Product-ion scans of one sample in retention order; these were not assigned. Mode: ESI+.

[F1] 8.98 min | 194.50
above 50% of base peak: 119.047, 91.053
10-50%: 192.135, 192.142, 92.055, 65.037, 90.902, 67.933, 120.052
below 10%: 120.048

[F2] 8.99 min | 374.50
above 50% of base peak: 179.041, 177.042
10-50%: 88.063, 71.037, 181.038, 73.032, 90.059, 285.049, 105.089, 285.039

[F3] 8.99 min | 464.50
above 50% of base peak: 177.042, 179.039
10-50%: 285.047, 181.038, 88.063, 338.049, 287.043, 340.041, 340.054, 71.034

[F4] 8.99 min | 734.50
above 50% of base peak: 338.046, 340.043, 336.049, 391.050, 393.047, 446.051
10-50%: 444.054, 342.041, 285.044, 448.049

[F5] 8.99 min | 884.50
above 50% of base peak: 552.056, 553.058, 554.050, 551.053, 607.055, 606.061
10-50%: 555.057, 605.062, 446.048, 471.554

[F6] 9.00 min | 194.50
above 50% of base peak: 119.047, 91.053
10-50%: 192.135, 72.043
below 10%: 92.056, 67.933, 120.053, 77.036, 108.962, 135.041

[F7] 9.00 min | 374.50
above 50% of base peak: 177.041, 179.039, 88.061
10-50%: 71.037, 181.038, 90.058, 285.044, 105.089, 73.030, 107.085

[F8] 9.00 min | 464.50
above 50% of base peak: 177.043, 179.041
10-50%: 285.047, 338.051, 340.051, 181.032, 340.041, 283.045, 287.041, 232.042

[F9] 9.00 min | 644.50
above 50% of base peak: 338.049, 340.046
10-50%: 339.051, 336.047, 393.052, 179.043, 391.053, 285.049, 337.046, 444.052

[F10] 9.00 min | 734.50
above 50% of base peak: 338.046, 340.044, 391.050, 336.050, 393.047, 446.051, 444.054
10-50%: 342.042, 448.049, 285.044

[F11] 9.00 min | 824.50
above 50% of base peak: 446.054, 444.057, 391.053, 338.049, 499.055, 340.046, 393.052, 499.068, 497.056, 448.049

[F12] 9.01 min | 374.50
above 50% of base peak: 179.039, 177.038
10-50%: 88.061, 71.035, 181.040, 285.046, 90.059, 232.040, 105.086, 283.045

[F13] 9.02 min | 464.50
above 50% of base peak: 179.039, 177.044
10-50%: 285.046, 338.048, 340.043, 283.049, 181.038, 287.043, 232.044, 88.061

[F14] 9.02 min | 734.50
above 50% of base peak: 338.046, 340.046, 336.049, 391.049, 393.046, 446.051
10-50%: 444.054, 342.041, 448.049, 285.044

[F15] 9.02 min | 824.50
above 50% of base peak: 446.051, 499.051, 444.057, 497.062, 501.051, 391.052, 448.049
10-50%: 393.052, 552.046, 552.059

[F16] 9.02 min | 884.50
above 50% of base peak: 553.054, 552.059, 554.053, 551.052, 606.064, 446.057, 605.061, 555.050, 607.054
10-50%: 445.053

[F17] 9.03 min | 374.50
above 50% of base peak: 177.040, 179.041
10-50%: 71.036, 88.061, 181.038, 285.044, 73.032, 90.058, 338.051, 105.090

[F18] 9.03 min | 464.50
above 50% of base peak: 177.042, 179.037
10-50%: 338.051, 285.042, 88.063, 181.034, 340.043, 232.042, 181.042, 283.049

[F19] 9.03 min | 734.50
above 50% of base peak: 338.046, 340.043, 336.049, 393.046, 391.052, 446.050, 444.054
10-50%: 342.041, 285.044, 448.049

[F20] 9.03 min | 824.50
above 50% of base peak: 499.054, 497.061, 446.050, 501.051, 444.051
10-50%: 552.059, 448.058, 448.043, 503.045, 393.043

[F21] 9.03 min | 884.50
above 50% of base peak: 552.049, 553.057, 554.053, 551.055, 606.057, 607.058, 499.051, 446.050, 605.068, 472.556

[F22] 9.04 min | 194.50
above 50% of base peak: 119.049, 91.052, 91.054
10-50%: 192.137, 120.051, 120.048, 72.041
below 10%: 67.932, 92.056, 65.035

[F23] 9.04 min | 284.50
above 50% of base peak: 201.046, 279.089, 279.094
10-50%: 280.091, 149.021, 280.099, 202.051, 280.103, 202.045
below 10%: 149.025

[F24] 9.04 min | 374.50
above 50% of base peak: 177.041, 179.041, 88.063, 71.036
10-50%: 181.036, 73.034, 90.058, 105.088, 285.052, 285.037

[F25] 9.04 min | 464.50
above 50% of base peak: 179.040, 177.043
10-50%: 338.046, 285.047, 340.049, 181.034, 287.046, 232.043, 283.045, 287.036

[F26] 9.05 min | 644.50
above 50% of base peak: 340.046, 338.052, 285.045, 339.048, 177.043
10-50%: 287.041, 391.045, 179.040, 393.053, 342.039

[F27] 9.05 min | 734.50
above 50% of base peak: 338.046, 340.044, 336.050, 391.050, 446.051, 393.047
10-50%: 444.055, 342.042, 448.049, 285.045

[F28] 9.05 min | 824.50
above 50% of base peak: 446.054, 444.055, 499.061, 338.046, 497.059, 391.050, 393.047, 340.049, 448.055, 501.052

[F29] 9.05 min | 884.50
above 50% of base peak: 552.057, 553.062, 554.060, 606.058, 607.055, 551.070, 605.055, 446.051, 604.056, 555.054

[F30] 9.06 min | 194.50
above 50% of base peak: 119.048, 91.054
10-50%: 192.139, 91.061
below 10%: 120.054, 65.036, 120.045, 72.044, 92.057, 100.075

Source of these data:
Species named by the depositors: Water
Method: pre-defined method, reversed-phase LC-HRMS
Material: drinking water passive sampler extract
MassIVE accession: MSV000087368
